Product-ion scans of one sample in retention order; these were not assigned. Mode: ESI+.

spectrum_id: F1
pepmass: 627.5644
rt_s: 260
m_z: [153.159, 177.088, 197.128, 213.159, 216.098, 217.117, 228.134, 234.109, 235.109, 247.145, 267.149, 268.152, 276.133, 293.165, 295.143, 296.146, 297.149, 304.165, 315.166, 321.161, 330.181, 333.176, 334.179, 347.208, 375.201, 376.204, 394.211, 395.212, 420.227, 423.200, 451.233, 452.235, 477.248, 480.242, 494.275, 522.270]
ab: [4, 5, 4, 5, 5, 7, 18, 11, 4, 5, 96, 13, 7, 7, 100, 23, 5, 14, 8, 4, 5, 34, 6, 5, 9, 6, 23, 7, 5, 8, 17, 6, 5, 5, 14, 12]

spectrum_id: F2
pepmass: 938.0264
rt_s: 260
m_z: [213.122, 214.128, 230.112, 296.196, 297.200, 298.172, 312.193, 313.153, 331.159, 367.270, 395.264, 396.269, 397.246, 428.210, 430.230, 496.311, 497.312, 527.281, 528.279, 529.295, 598.354, 607.373, 608.340, 609.336, 624.367, 626.348, 627.348, 681.387, 697.421, 707.405, 708.403, 709.411, 725.416, 726.418, 727.423, 822.471]
ab: [13, 3, 6, 11, 3, 5, 8, 4, 15, 3, 15, 8, 11, 4, 6, 13, 3, 14, 6, 4, 8, 3, 12, 7, 10, 39, 12, 4, 4, 35, 14, 5, 100, 54, 13, 7]

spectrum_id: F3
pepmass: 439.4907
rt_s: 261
m_z: [183.149, 195.112, 211.144, 212.146, 213.125, 215.137, 229.154, 230.158, 326.207, 327.210]
ab: [12, 4, 17, 3, 4, 3, 62, 10, 100, 31]

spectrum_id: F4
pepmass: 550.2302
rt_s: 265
m_z: [185.127, 226.155, 229.154, 230.147, 244.128, 254.150, 287.169, 311.172, 315.166, 340.205, 391.249, 391.750, 394.207, 400.254, 405.750, 412.219, 429.243, 439.291, 440.292, 441.005, 448.761, 449.264, 457.768, 458.269, 458.770, 459.272, 478.258, 503.316, 530.296, 538.335, 540.310, 541.771]
ab: [7, 14, 8, 13, 10, 11, 12, 12, 13, 10, 28, 17, 7, 14, 9, 9, 10, 19, 11, 7, 8, 7, 100, 49, 28, 9, 12, 10, 8, 12, 10, 9]

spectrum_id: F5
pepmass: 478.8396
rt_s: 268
m_z: [185.129, 235.119, 240.135, 258.147, 306.155, 329.180, 352.161, 352.707, 355.214, 357.213, 367.201, 374.212, 405.223, 409.746, 410.245, 423.744, 424.246, 424.748, 435.260, 438.731, 439.235, 442.264, 449.213, 450.214, 459.279, 474.249, 474.749]
ab: [16, 68, 42, 20, 14, 15, 32, 16, 15, 14, 23, 19, 18, 39, 17, 37, 35, 20, 19, 23, 16, 18, 100, 21, 18, 77, 21]

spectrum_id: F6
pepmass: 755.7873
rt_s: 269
m_z: [212.103, 213.106, 229.155, 230.158, 316.149, 317.152, 326.170, 343.196, 413.202, 423.223, 440.249, 441.252, 442.254, 482.223, 510.216, 527.244, 528.246, 553.332, 738.365, 739.374]
ab: [50, 7, 65, 7, 12, 3, 4, 12, 11, 7, 100, 28, 4, 4, 6, 15, 5, 5, 7, 3]

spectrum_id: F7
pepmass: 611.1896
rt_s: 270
m_z: [197.128, 226.154, 227.102, 228.106, 245.095, 245.128, 325.687, 326.170, 328.166, 357.687, 359.189, 368.223, 373.221, 389.217, 392.162, 393.165, 393.223, 393.722, 407.719, 425.218, 439.216, 439.720, 441.230, 442.753, 474.752, 507.271, 508.255, 521.273, 521.777, 536.284, 539.272, 553.270, 553.772, 578.802, 579.305, 609.341]
ab: [21, 41, 100, 15, 42, 18, 13, 28, 37, 20, 13, 22, 14, 23, 57, 15, 16, 17, 13, 24, 49, 20, 16, 19, 32, 14, 14, 14, 16, 16, 28, 28, 21, 17, 17, 14]

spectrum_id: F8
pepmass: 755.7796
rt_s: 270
m_z: [184.108, 203.066, 211.145, 212.102, 213.105, 229.155, 230.158, 244.131, 309.147, 316.150, 325.186, 326.170, 327.168, 343.197, 392.162, 413.200, 414.157, 423.223, 440.249, 441.252, 442.256, 444.245, 482.221, 510.215, 527.245, 528.245, 553.269, 553.331, 610.805, 611.305, 624.298, 738.366, 739.367]
ab: [3, 4, 4, 37, 8, 62, 9, 6, 5, 12, 7, 4, 4, 7, 3, 8, 5, 7, 100, 29, 5, 9, 4, 6, 15, 3, 7, 6, 5, 4, 4, 6, 5]

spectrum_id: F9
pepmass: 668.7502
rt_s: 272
m_z: [184.108, 195.076, 201.123, 212.103, 213.106, 229.117, 229.155, 230.158, 264.136, 309.145, 326.169, 343.197, 395.189, 423.223, 440.212, 440.250, 441.251, 442.255, 445.226, 651.334]
ab: [6, 3, 9, 56, 5, 3, 76, 15, 3, 6, 12, 9, 4, 9, 5, 100, 22, 6, 3, 4]

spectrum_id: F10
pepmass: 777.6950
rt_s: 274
m_z: [217.119, 227.105, 235.109, 244.127, 254.149, 261.119, 274.138, 311.168, 326.207, 339.238, 340.160, 348.196, 364.182, 368.229, 371.193, 372.201, 389.182, 412.218, 413.220, 417.220, 430.229, 431.231, 440.250, 488.248, 500.272, 514.251, 534.284, 543.310, 544.314, 545.271, 601.336, 602.336, 643.325, 644.340, 655.334, 774.392]
ab: [6, 5, 9, 5, 13, 5, 6, 7, 14, 5, 7, 7, 5, 6, 12, 5, 7, 13, 7, 5, 100, 27, 10, 6, 6, 6, 5, 21, 5, 5, 16, 5, 6, 5, 6, 5]

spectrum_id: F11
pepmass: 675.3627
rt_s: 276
m_z: [185.092, 195.076, 196.060, 213.087, 217.134, 218.136, 226.154, 227.102, 228.105, 245.114, 245.127, 259.075, 277.085, 278.089, 326.170, 389.218, 441.232, 470.276, 475.199, 479.754, 480.252, 483.262, 489.232, 521.204, 537.282, 541.813, 542.315, 553.271, 555.301, 555.780, 556.284, 585.333, 585.788, 604.295, 633.338, 634.341]
ab: [25, 13, 62, 24, 36, 14, 70, 100, 14, 25, 43, 49, 93, 13, 22, 31, 35, 20, 17, 21, 16, 14, 13, 29, 28, 33, 18, 17, 16, 27, 33, 22, 14, 17, 50, 19]

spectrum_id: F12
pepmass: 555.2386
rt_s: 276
m_z: [183.148, 195.113, 200.139, 211.144, 217.134, 228.134, 229.154, 230.157, 245.128, 284.134, 319.161, 326.207, 327.210, 328.212, 358.211, 482.239, 529.295]
ab: [3, 3, 12, 6, 3, 8, 37, 6, 6, 9, 5, 100, 27, 4, 4, 11, 5]

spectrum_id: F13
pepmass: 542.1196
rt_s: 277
m_z: [183.113, 186.124, 194.080, 200.139, 203.118, 211.107, 213.085, 228.133, 229.138, 230.076, 231.170, 251.121, 270.106, 279.114, 283.177, 284.180, 325.150, 326.134, 326.207, 341.219, 343.160, 346.179, 359.264, 367.123, 368.264, 393.211, 396.260, 397.263, 398.201, 399.203, 416.286, 457.203, 512.244, 512.281, 513.337, 514.341]
ab: [12, 21, 6, 29, 13, 18, 10, 100, 11, 6, 6, 25, 8, 13, 79, 22, 7, 7, 11, 7, 10, 11, 10, 5, 12, 9, 41, 8, 17, 6, 13, 8, 7, 6, 67, 21]

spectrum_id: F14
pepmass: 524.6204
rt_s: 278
m_z: [169.134, 170.137, 185.165, 197.128, 198.131, 211.143, 213.160, 214.163, 215.139, 310.212, 311.215, 312.191, 313.195, 381.285, 409.280, 425.275, 483.266]
ab: [36, 4, 22, 100, 10, 7, 40, 4, 8, 53, 8, 73, 11, 7, 8, 6, 3]

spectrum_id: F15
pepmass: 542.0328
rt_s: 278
m_z: [183.112, 186.122, 197.128, 200.139, 203.118, 211.106, 217.118, 228.134, 229.136, 233.129, 251.121, 252.095, 252.122, 279.115, 283.176, 284.178, 296.197, 303.143, 310.210, 312.190, 341.219, 343.159, 346.180, 346.682, 367.126, 396.258, 397.176, 397.262, 398.203, 400.196, 408.184, 414.208, 471.231, 495.329, 513.338, 514.339]
ab: [18, 13, 17, 34, 58, 14, 14, 57, 10, 12, 91, 10, 12, 46, 100, 17, 11, 9, 16, 16, 10, 11, 44, 17, 10, 34, 10, 12, 35, 15, 11, 11, 16, 12, 69, 18]

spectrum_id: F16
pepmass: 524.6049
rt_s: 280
m_z: [169.134, 170.136, 185.165, 197.128, 198.132, 211.144, 213.160, 214.162, 215.139, 261.123, 310.212, 311.215, 312.191, 313.194, 381.284, 409.279, 425.275]
ab: [36, 5, 16, 100, 11, 10, 43, 5, 11, 4, 59, 10, 65, 11, 6, 11, 8]

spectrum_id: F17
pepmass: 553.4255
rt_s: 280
m_z: [195.113, 200.139, 228.133, 229.154, 230.158, 312.192, 319.159, 325.185, 326.207, 327.210, 328.214, 529.295]
ab: [3, 14, 8, 39, 6, 4, 3, 4, 100, 22, 3, 3]

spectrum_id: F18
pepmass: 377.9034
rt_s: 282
m_z: [147.113, 187.107, 191.117, 211.144, 217.097, 217.133, 219.149, 220.153, 228.169, 229.155, 235.107, 236.111, 245.129, 246.181, 247.143, 247.184, 248.146, 256.164, 263.102, 263.139, 264.106, 334.175, 361.207, 362.170, 362.211, 363.172, 363.217]
ab: [14, 30, 7, 7, 24, 7, 91, 9, 12, 7, 45, 6, 7, 100, 25, 12, 8, 7, 93, 11, 17, 6, 34, 50, 7, 14, 6]

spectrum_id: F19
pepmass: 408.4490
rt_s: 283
m_z: [151.124, 152.107, 166.086, 167.089, 186.091, 187.093, 197.128, 198.112, 198.132, 204.101, 225.123, 226.127, 232.096, 233.165, 243.134, 244.136, 261.144, 263.139, 277.166, 279.170, 280.173, 344.198, 345.179, 346.182, 361.206, 390.202, 391.186, 392.186]
ab: [3, 5, 40, 5, 10, 7, 26, 11, 7, 4, 20, 6, 11, 5, 100, 15, 3, 4, 3, 69, 12, 3, 16, 5, 3, 14, 16, 3]

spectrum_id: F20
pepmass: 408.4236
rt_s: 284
m_z: [166.087, 186.092, 197.128, 199.118, 225.123, 232.096, 233.166, 243.133, 244.137, 279.169, 280.172, 345.180, 346.182, 377.708, 378.210, 390.199, 391.187]
ab: [30, 6, 22, 5, 19, 9, 7, 100, 33, 70, 11, 19, 8, 21, 15, 8, 14]

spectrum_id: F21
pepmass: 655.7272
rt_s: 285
m_z: [201.105, 229.100, 233.163, 242.112, 251.105, 276.169, 288.137, 299.134, 316.132, 330.147, 348.158, 349.161, 384.223, 407.210, 408.212, 412.217, 435.190, 469.238, 472.735, 473.236, 481.742, 507.260, 515.265, 521.260, 521.761, 528.276, 530.267, 530.766, 538.259, 556.269, 557.280, 557.786, 558.292, 595.787, 646.309, 646.811]
ab: [23, 42, 14, 9, 20, 50, 22, 27, 9, 20, 100, 18, 18, 44, 11, 21, 19, 9, 15, 16, 21, 8, 10, 14, 9, 9, 28, 17, 18, 22, 9, 17, 15, 11, 10, 12]

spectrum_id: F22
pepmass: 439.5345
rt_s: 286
m_z: [183.149, 184.152, 211.144, 212.147, 229.154, 324.227, 325.231, 326.207, 327.209]
ab: [48, 5, 100, 12, 16, 15, 4, 20, 3]

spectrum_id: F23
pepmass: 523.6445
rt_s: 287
m_z: [156.079, 183.149, 197.130, 211.143, 212.148, 213.122, 214.118, 215.139, 217.133, 218.137, 233.128, 234.132, 242.149, 245.128, 246.092, 246.130, 254.152, 255.149, 261.123, 262.125, 263.138, 264.140, 299.171, 310.211, 339.132, 352.196, 353.202, 360.191, 361.195, 380.194, 408.189, 409.192, 410.200, 426.200, 439.287, 508.282]
ab: [8, 10, 7, 10, 5, 8, 4, 25, 52, 12, 59, 11, 10, 74, 4, 11, 4, 7, 100, 22, 52, 9, 8, 5, 6, 26, 8, 37, 10, 5, 33, 8, 5, 5, 5, 5]

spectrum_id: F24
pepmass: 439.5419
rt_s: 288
m_z: [183.149, 184.152, 211.144, 212.146, 229.154, 324.227, 325.230, 326.206, 327.209]
ab: [51, 6, 100, 11, 19, 20, 4, 18, 4]

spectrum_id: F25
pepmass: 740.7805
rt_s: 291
m_z: [199.108, 213.111, 244.128, 249.160, 250.165, 267.134, 277.154, 284.148, 326.205, 365.216, 375.167, 420.714, 422.171, 437.214, 439.183, 439.289, 485.560, 494.748, 503.252, 503.753, 504.255, 511.260, 519.765, 520.259, 582.329, 593.296, 593.799, 594.308, 602.301, 602.803, 603.303, 603.804, 658.840, 659.845, 682.348, 737.368]
ab: [7, 4, 4, 28, 7, 12, 13, 4, 10, 5, 6, 5, 4, 5, 6, 4, 4, 5, 15, 18, 7, 4, 5, 6, 4, 12, 4, 5, 100, 60, 26, 9, 5, 6, 9, 4]

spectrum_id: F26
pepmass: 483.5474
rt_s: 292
m_z: [183.149, 195.112, 211.145, 215.138, 216.142, 294.179, 308.196, 309.197, 312.192, 313.148, 316.184, 391.234, 408.260, 409.243, 410.247, 417.736, 426.270, 440.249]
ab: [19, 7, 32, 100, 13, 10, 28, 10, 25, 10, 11, 15, 8, 14, 12, 7, 16, 9]

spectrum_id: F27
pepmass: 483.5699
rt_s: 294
m_z: [183.149, 195.113, 211.144, 215.139, 216.142, 230.113, 294.180, 308.196, 309.199, 312.190, 316.186, 329.215, 331.160, 345.202, 365.219, 381.249, 391.232, 409.242, 417.740, 421.281, 422.240, 426.269, 440.248]
ab: [25, 5, 28, 100, 9, 10, 9, 27, 6, 8, 7, 6, 8, 6, 7, 6, 15, 24, 8, 7, 5, 11, 10]

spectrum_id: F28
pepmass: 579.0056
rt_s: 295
m_z: [201.124, 203.121, 215.138, 229.117, 231.116, 233.095, 243.081, 260.144, 261.090, 288.135, 300.100, 318.111, 327.201, 333.187, 360.158, 371.172, 381.725, 385.208, 399.168, 417.177, 426.266, 430.250, 430.753, 434.234, 487.765, 488.267, 533.302, 534.302, 537.301, 541.302, 544.309, 544.813]
ab: [10, 100, 12, 11, 26, 17, 21, 9, 11, 11, 10, 39, 18, 10, 12, 28, 9, 11, 12, 13, 12, 51, 34, 19, 24, 11, 10, 9, 10, 9, 21, 26]

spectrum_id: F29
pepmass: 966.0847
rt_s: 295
m_z: [211.143, 230.112, 308.197, 393.286, 409.240, 421.279, 430.250, 444.243, 522.327, 523.283, 537.305, 541.295, 542.307, 638.348, 639.349, 650.383, 651.386, 652.391, 687.878, 707.412, 723.438, 724.438, 733.424, 734.423, 751.432, 752.435, 752.902, 753.436, 755.427, 756.428, 834.467, 852.483, 853.483, 854.484, 947.555, 948.549]
ab: [14, 8, 15, 13, 12, 16, 8, 11, 26, 8, 12, 9, 9, 27, 16, 40, 14, 7, 8, 9, 14, 9, 20, 8, 100, 40, 10, 8, 16, 10, 9, 83, 36, 11, 12, 14]

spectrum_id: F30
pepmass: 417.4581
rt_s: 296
m_z: [185.165, 186.168, 188.070, 189.075, 205.097, 213.160, 304.164, 305.168, 401.486, 406.729]
ab: [65, 11, 100, 34, 83, 26, 43, 13, 9, 11]

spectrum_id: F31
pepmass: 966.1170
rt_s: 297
m_z: [211.144, 215.138, 308.195, 316.186, 331.161, 409.245, 421.279, 422.279, 522.326, 523.287, 523.334, 537.300, 541.296, 620.343, 632.367, 633.366, 638.348, 639.349, 650.385, 651.391, 707.411, 723.435, 724.443, 733.421, 734.421, 751.432, 752.438, 753.439, 755.428, 756.429, 852.480, 853.483, 854.490, 947.559, 948.551, 949.559]
ab: [15, 8, 15, 10, 7, 11, 14, 8, 15, 6, 8, 12, 10, 7, 10, 7, 22, 12, 29, 13, 8, 8, 9, 25, 16, 100, 31, 17, 13, 6, 62, 33, 10, 21, 10, 7]

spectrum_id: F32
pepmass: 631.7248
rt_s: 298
m_z: [207.113, 226.155, 235.107, 236.110, 254.149, 269.159, 287.171, 303.169, 311.171, 348.191, 384.223, 391.248, 391.751, 394.207, 400.255, 405.244, 412.218, 448.764, 457.273, 457.768, 458.269, 458.771, 483.286, 499.322, 503.318, 514.310, 514.811, 515.313, 528.348, 538.331, 540.311, 541.313, 556.344, 604.364, 613.361, 625.400]
ab: [23, 4, 75, 12, 9, 6, 5, 4, 5, 8, 5, 13, 8, 5, 4, 6, 4, 4, 4, 100, 42, 17, 4, 3, 6, 18, 14, 3, 5, 4, 17, 5, 10, 4, 3, 3]

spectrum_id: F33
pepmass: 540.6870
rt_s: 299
m_z: [197.127, 200.139, 201.144, 211.144, 215.139, 216.142, 228.135, 229.154, 230.113, 235.108, 294.182, 308.196, 312.190, 316.186, 319.682, 325.186, 326.207, 331.161, 345.200, 365.217, 391.232, 409.245, 417.737, 426.234, 426.272, 440.246, 457.768, 458.271, 458.774, 509.306, 513.299, 514.307, 519.290, 523.287, 537.301, 538.304]
ab: [7, 67, 12, 13, 100, 10, 17, 9, 13, 9, 11, 30, 7, 11, 6, 8, 6, 7, 6, 9, 17, 22, 7, 6, 10, 11, 31, 19, 9, 7, 8, 7, 9, 6, 30, 8]

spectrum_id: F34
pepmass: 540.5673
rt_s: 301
m_z: [183.113, 195.111, 199.180, 200.139, 211.144, 215.139, 216.142, 228.134, 229.155, 230.114, 244.128, 280.201, 294.179, 298.172, 308.196, 310.674, 312.191, 313.150, 316.184, 325.187, 326.207, 345.198, 365.216, 391.234, 409.214, 409.244, 410.249, 412.257, 417.737, 426.270, 440.251, 457.768, 519.289, 523.283, 537.300, 538.307]
ab: [7, 8, 9, 59, 11, 100, 12, 15, 10, 5, 6, 6, 6, 6, 21, 8, 11, 6, 14, 10, 10, 10, 5, 21, 6, 17, 6, 6, 5, 10, 9, 8, 9, 8, 25, 7]

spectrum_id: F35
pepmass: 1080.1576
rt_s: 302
m_z: [200.140, 215.140, 228.135, 308.197, 325.188, 391.231, 409.243, 444.240, 468.237, 535.318, 537.299, 554.329, 594.352, 620.335, 636.365, 637.384, 638.350, 639.351, 746.422, 755.420, 764.424, 765.433, 834.461, 836.457, 847.462, 848.443, 849.458, 852.481, 853.484, 854.486, 855.488, 865.475, 866.481, 1061.603, 1062.594, 1075.513]
ab: [3, 10, 6, 11, 10, 4, 10, 7, 4, 4, 12, 6, 5, 5, 7, 4, 27, 14, 6, 4, 11, 3, 3, 4, 4, 6, 3, 100, 54, 23, 8, 25, 15, 6, 4, 4]

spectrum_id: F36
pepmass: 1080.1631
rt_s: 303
m_z: [308.196, 325.185, 409.242, 410.241, 433.934, 440.758, 464.000, 483.285, 521.780, 535.319, 537.303, 538.307, 540.306, 540.810, 540.992, 541.325, 541.660, 557.281, 602.316, 618.671, 636.367, 638.350, 639.351, 661.343, 661.669, 738.383, 764.428, 775.420, 847.467, 852.480, 853.484, 854.484, 865.474, 866.482, 867.473, 965.565]
ab: [8, 8, 9, 7, 8, 14, 11, 10, 8, 14, 9, 7, 26, 17, 10, 15, 9, 8, 7, 8, 12, 24, 13, 9, 7, 8, 8, 9, 9, 100, 38, 18, 29, 18, 8, 8]

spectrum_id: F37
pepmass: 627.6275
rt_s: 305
m_z: [217.134, 229.154, 230.160, 245.128, 246.130, 252.134, 270.146, 277.152, 286.176, 287.179, 337.223, 342.178, 365.218, 371.207, 381.215, 383.228, 384.230, 385.233, 399.199, 457.761, 483.283, 521.276, 530.295, 531.300, 540.307, 540.804, 540.995, 541.326, 600.332, 617.340, 623.335]
ab: [10, 39, 4, 17, 3, 5, 3, 4, 37, 7, 9, 4, 5, 3, 3, 100, 24, 5, 8, 3, 4, 4, 14, 4, 6, 4, 6, 6, 4, 4, 7]

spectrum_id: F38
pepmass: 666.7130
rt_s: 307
m_z: [195.076, 197.128, 217.133, 218.137, 226.155, 227.102, 228.104, 244.130, 245.113, 245.128, 259.074, 326.170, 328.133, 356.126, 361.222, 389.216, 401.236, 432.208, 432.710, 441.233, 470.273, 475.199, 476.202, 479.756, 480.254, 489.233, 503.194, 504.198, 537.286, 585.337, 586.342, 604.295, 633.338, 645.325]
ab: [9, 9, 50, 8, 43, 100, 8, 22, 13, 16, 30, 28, 9, 14, 10, 18, 8, 11, 9, 12, 8, 26, 9, 11, 8, 14, 18, 10, 9, 21, 9, 8, 12, 8]

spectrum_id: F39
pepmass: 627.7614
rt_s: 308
m_z: [217.133, 229.154, 230.157, 245.128, 246.132, 252.134, 270.146, 286.176, 287.178, 302.149, 337.223, 365.216, 383.228, 384.230, 385.234, 399.203, 480.279, 484.290, 512.284, 530.296, 531.300]
ab: [12, 36, 8, 15, 4, 6, 5, 21, 6, 4, 8, 6, 100, 17, 3, 6, 3, 4, 8, 12, 4]

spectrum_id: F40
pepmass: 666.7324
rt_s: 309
m_z: [167.081, 195.076, 197.128, 217.133, 226.155, 227.102, 227.158, 228.106, 245.113, 245.127, 259.074, 260.077, 326.170, 328.132, 356.127, 361.223, 389.216, 411.199, 432.209, 441.233, 446.205, 446.708, 470.274, 475.199, 476.203, 479.754, 480.256, 489.234, 495.232, 503.194, 504.197, 557.342, 585.337, 586.339, 633.339, 634.338]
ab: [7, 9, 7, 52, 49, 100, 9, 7, 13, 22, 44, 7, 21, 11, 15, 9, 24, 8, 9, 16, 8, 7, 9, 25, 7, 11, 8, 7, 7, 18, 7, 8, 22, 7, 15, 7]

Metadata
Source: Sorangium cellulosum
MS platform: maXis 4G
Method: auto-MS2
Extract: culture extract
Strain: So ceGT47
Medium: P medium
Project: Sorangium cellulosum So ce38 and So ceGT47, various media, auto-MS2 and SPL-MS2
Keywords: myxobacteria, Sorangium cellulosum, SPL-MS2
